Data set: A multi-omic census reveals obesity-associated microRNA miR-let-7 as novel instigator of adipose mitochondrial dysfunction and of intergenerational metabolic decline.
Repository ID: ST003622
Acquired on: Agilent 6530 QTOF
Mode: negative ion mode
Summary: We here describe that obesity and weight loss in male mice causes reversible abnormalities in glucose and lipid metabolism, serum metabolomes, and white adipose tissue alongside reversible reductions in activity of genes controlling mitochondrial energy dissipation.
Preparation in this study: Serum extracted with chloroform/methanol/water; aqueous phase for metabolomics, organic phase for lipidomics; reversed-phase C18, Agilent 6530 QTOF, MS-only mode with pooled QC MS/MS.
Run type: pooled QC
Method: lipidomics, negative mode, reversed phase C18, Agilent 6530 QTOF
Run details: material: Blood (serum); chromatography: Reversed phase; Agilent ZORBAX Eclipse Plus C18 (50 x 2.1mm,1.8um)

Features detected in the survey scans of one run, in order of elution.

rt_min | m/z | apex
4.11 | 269.245 | 1.9e3
4.11 | 203.029 | 1.4e3
4.11 | 285.180 | 1.3e3
4.11 | 646.504 | 1.2e3
4.12 | 337.224 | 1.8e3
4.12 | 423.326 | 2.7e3
4.12 | 335.293 | 2.4e3
4.12 | 197.049 | 1.8e3
4.12 | 381.230 | 1.4e3
4.13 | 788.522 | 2.0e3
4.13 | 397.226 | 1.6e3
4.13 | 195.082 | 1.4e3
4.13 | 963.526 | 1.3e3
4.13 | 1038.495 | 1.2e3
4.14 | 353.201 | 2.8e3
4.14 | 1103.528 | 2.7e3
4.14 | 1225.742 | 2.1e3
4.14 | 155.001 | 1.8e3
4.14 | 1079.680 | 1.7e3
4.14 | 1015.509 | 1.6e3
4.14 | 475.209 | 1.6e3
4.14 | 415.305 | 1.4e3
4.14 | 294.180 | 1.2e3
4.15 | 918.610 | 2.8e3
4.15 | 686.520 | 2.5e3
4.15 | 1119.496 | 1.7e3
4.15 | 1185.531 | 1.6e3
4.15 | 269.090 | 1.4e3
4.16 | 225.004 | 2.5e3
4.16 | 1037.491 | 2.0e3
4.16 | 325.180 | 1.2e3
4.17 | 684.484 | 2.1e3
4.17 | 490.281 | 1.1e3
4.17 | 239.088 | 3.2e3
4.17 | 311.168 | 1.6e3
4.17 | 171.097 | 1.2e3
4.17 | 482.151 | 1.1e3
4.18 | 397.330 | 2.4e3
4.18 | 819.520 | 1.7e3
4.18 | 718.545 | 1.6e3
4.18 | 313.081 | 1.3e3
4.18 | 917.537 | 1.1e3
4.18 | 297.078 | 1.1e3
4.19 | 795.520 | 1.3e3
4.19 | 363.249 | 1.3e3
4.21 | 225.008 | 2.1e3
4.21 | 942.539 | 1.7e3
4.21 | 1005.580 | 1.5e3
4.21 | 917.555 | 1.2e3
4.21 | 1023.533 | 1.1e3
4.22 | 121.030 | 1.6e3
4.22 | 323.293 | 1.2e3
4.22 | 1001.609 | 3.0e3
4.22 | 462.367 | 1.8e3
4.22 | 950.614 | 1.2e3
4.23 | 422.133 | 2.5e3
4.23 | 269.087 | 1.3e3
4.24 | 101.001 | 2.1e3
4.24 | 234.975 | 1.1e3
4.25 | 461.361 | 2.9e3
4.25 | 337.226 | 1.6e3
4.25 | 325.184 | 1.3e3
4.25 | 1003.619 | 1.2e3
4.26 | 889.626 | 3.0e3
4.26 | 285.178 | 1.3e3
4.27 | 179.056 | 2.1e3
4.27 | 100.999 | 2.0e3
4.27 | 283.036 | 1.3e3
4.27 | 300.007 | 1.2e3
4.27 | 1145.515 | 1.1e3
4.27 | 907.534 | 2.9e3
4.27 | 1129.543 | 1.7e3
4.27 | 431.164 | 1.1e3
4.28 | 113.070 | 2.9e3
4.28 | 1047.545 | 2.1e3
4.28 | 454.117 | 1.8e3
4.29 | 941.536 | 3.0e3
4.29 | 421.159 | 2.7e3
4.29 | 441.254 | 1.4e3
4.29 | 827.512 | 1.2e3
4.29 | 830.565 | 1.2e3
4.30 | 779.588 | 1.7e3
4.30 | 908.537 | 1.6e3
4.31 | 499.170 | 3.0e3
4.31 | 401.134 | 1.9e3
4.31 | 712.534 | 1.5e3
4.31 | 285.182 | 1.5e3
4.31 | 911.569 | 1.3e3
4.32 | 829.566 | 2.0e3
4.32 | 197.048 | 2.0e3
4.32 | 613.481 | 1.2e3
4.32 | 769.503 | 2.0e3
4.32 | 495.365 | 1.6e3
4.32 | 375.178 | 1.4e3
4.32 | 793.508 | 1.2e3
4.33 | 423.143 | 1.7e3
4.33 | 171.095 | 1.4e3
4.33 | 467.306 | 1.3e3
4.33 | 417.034 | 1.1e3
4.34 | 777.574 | 2.9e3
4.35 | 628.496 | 2.8e3
4.36 | 847.536 | 2.7e3
4.36 | 617.499 | 2.2e3
4.36 | 225.006 | 2.0e3
4.36 | 403.119 | 1.3e3
4.36 | 589.454 | 1.3e3
4.36 | 878.616 | 1.3e3
4.37 | 362.981 | 1.1e3
4.38 | 195.082 | 1.5e3
4.38 | 155.000 | 1.5e3
4.38 | 138.020 | 1.5e3
4.38 | 253.030 | 1.5e3
4.38 | 377.095 | 1.1e3
4.39 | 337.230 | 1.8e3
4.39 | 415.303 | 1.3e3
4.40 | 234.977 | 1.2e3
4.41 | 538.997 | 1.6e3
4.41 | 917.538 | 1.6e3
4.41 | 283.033 | 1.5e3
4.41 | 953.538 | 1.3e3
4.41 | 867.542 | 1.3e3
4.41 | 772.523 | 1.2e3
4.42 | 742.537 | 2.9e3
4.42 | 785.579 | 1.4e3
4.42 | 736.514 | 1.2e3
4.42 | 160.974 | 1.1e3
4.43 | 767.536 | 1.6e3
4.44 | 202.030 | 1.1e3
4.45 | 721.502 | 2.2e3
4.45 | 475.297 | 1.2e3
4.46 | 771.526 | 2.7e3
4.46 | 393.297 | 2.2e3
4.46 | 101.003 | 2.0e3
4.46 | 283.038 | 1.9e3
4.46 | 816.549 | 1.7e3
4.46 | 773.532 | 1.7e3
4.46 | 874.581 | 2.0e3
4.47 | 239.090 | 3.3e3
4.47 | 822.590 | 3.2e3
4.47 | 551.030 | 2.9e3
4.47 | 766.539 | 2.3e3
4.47 | 373.012 | 1.8e3
4.47 | 892.546 | 1.2e3
4.48 | 791.541 | 1.5e3
4.48 | 388.028 | 1.4e3
4.49 | 857.529 | 1.3e3
4.51 | 791.019 | 1.1e3
4.51 | 913.581 | 2.3e3
4.51 | 101.001 | 1.9e3
4.51 | 233.028 | 1.5e3
4.51 | 241.059 | 1.5e3
4.52 | 867.185 | 1.3e3
4.52 | 300.009 | 1.2e3
4.52 | 713.430 | 1.1e3
4.53 | 291.007 | 2.6e3
4.53 | 870.550 | 2.1e3
4.53 | 225.058 | 1.7e3
4.53 | 712.919 | 1.4e3
4.53 | 165.041 | 1.3e3
4.54 | 224.024 | 2.8e3
4.54 | 253.032 | 1.5e3
4.54 | 209.003 | 1.3e3
4.54 | 297.072 | 1.2e3
4.54 | 756.558 | 1.2e3
4.54 | 869.551 | 1.1e3
4.55 | 335.038 | 1.4e3
4.55 | 696.539 | 1.3e3
4.56 | 315.076 | 1.4e3
4.56 | 160.060 | 1.3e3
4.56 | 898.554 | 1.1e3
4.56 | 419.310 | 2.2e3
4.56 | 411.346 | 1.2e3
4.56 | 171.131 | 1.1e3
4.56 | 1090.592 | 1.1e3
4.57 | 1001.574 | 1.9e3
4.57 | 1089.594 | 1.9e3
4.57 | 234.975 | 1.6e3
4.57 | 335.034 | 1.6e3
4.57 | 195.080 | 1.2e3
4.58 | 89.024 | 3.2e3
4.58 | 1007.590 | 3.1e3
4.58 | 919.570 | 2.9e3
4.58 | 181.069 | 2.3e3
4.58 | 1083.578 | 1.7e3
4.58 | 829.531 | 1.2e3
4.58 | 1165.579 | 1.2e3
4.58 | 482.151 | 1.1e3
4.58 | 1171.595 | 1.1e3
4.59 | 422.136 | 2.4e3
4.59 | 306.026 | 2.3e3
4.59 | 375.178 | 1.8e3
4.59 | 874.545 | 1.5e3
4.59 | 1464.149 | 1.2e3
4.59 | 821.573 | 1.2e3
4.60 | 860.592 | 2.0e3
4.60 | 113.069 | 1.9e3
4.60 | 203.031 | 1.4e3
4.60 | 449.151 | 1.2e3
4.60 | 793.532 | 1.2e3
4.60 | 363.247 | 1.2e3
